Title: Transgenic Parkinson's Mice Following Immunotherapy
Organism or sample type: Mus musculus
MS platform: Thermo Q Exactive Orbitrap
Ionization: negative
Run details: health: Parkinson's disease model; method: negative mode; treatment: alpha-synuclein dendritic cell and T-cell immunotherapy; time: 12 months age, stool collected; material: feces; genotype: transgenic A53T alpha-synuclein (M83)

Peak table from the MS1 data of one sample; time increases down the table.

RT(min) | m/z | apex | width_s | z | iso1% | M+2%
6.93 | 682.083 | 1.4e4 | 2 | - | - | -
6.94 | 559.362 | 5.0e4 | 5 | 1 | 38 | -
6.94 | 491.374 | 3.7e4 | 5 | 1 | 39 | -
6.94 | 249.005 | 2.6e4 | 6 | - | - | -
6.95 | 385.013 | 2.8e4 | 5 | - | - | -
6.95 | 521.032 | 2.1e4 | 5 | - | - | -
6.96 | 248.993 | 2.3e4 | 2 | - | - | -
6.97 | 248.985 | 2.1e4 | 6 | - | - | -
6.97 | 384.983 | 1.7e4 | 5 | - | - | -
6.97 | 520.986 | 1.4e4 | 5 | - | - | -
6.97 | 1306.756 | 1.8e4 | 4 | - | - | -
6.99 | 1224.720 | 1.4e4 | 5 | - | - | -
7.00 | 1744.684 | 1.5e4 | 21 | - | - | -
7.00 | 1305.754 | 1.8e4 | 5 | - | - | -
7.00 | 740.847 | 1.4e4 | 21 | - | - | -
7.02 | 376.068 | 1.8e4 | 90 | - | - | -
7.02 | 758.091 | 1.4e4 | 4 | - | - | -
7.02 | 717.533 | 1.7e4 | 6 | - | - | -
7.03 | 248.919 | 3.0e4 | 4 | - | - | -
7.03 | 384.856 | 2.3e4 | 2 | - | - | -
7.04 | 1337.764 | 3.7e4 | 28 | - | - | -
7.04 | 557.457 | 3.6e4 | 27 | 1 | 39 | -
7.04 | 656.931 | 2.3e4 | 6 | - | - | -
7.04 | 1132.798 | 1.7e4 | 26 | - | - | -
7.04 | 714.507 | 1.5e4 | 4 | - | - | -
7.04 | 1100.781 | 1.5e4 | 30 | - | - | -
7.04 | 248.935 | 1.5e4 | 5 | - | - | -
7.05 | 1352.735 | 2.1e4 | 49 | - | - | -
7.05 | 725.876 | 1.5e4 | 18 | - | - | -
7.05 | 358.109 | 1.4e4 | 7 | - | - | -
7.06 | 1473.737 | 1.6e4 | 25 | - | - | -
7.07 | 1608.708 | 3.1e4 | 28 | - | - | -
7.07 | 663.508 | 2.8e4 | 5 | - | - | -
7.07 | 579.501 | 2.3e4 | 5 | - | - | -
7.07 | 427.343 | 1.9e4 | 3 | - | - | -
7.08 | 1124.768 | 1.7e4 | 11 | - | - | -
7.08 | 934.786 | 1.4e4 | 4 | - | - | -
7.08 | 735.845 | 1.5e4 | 13 | - | - | -
7.08 | 456.219 | 1.4e4 | 4 | - | - | -
7.09 | 538.882 | 1.5e4 | 13 | - | - | -
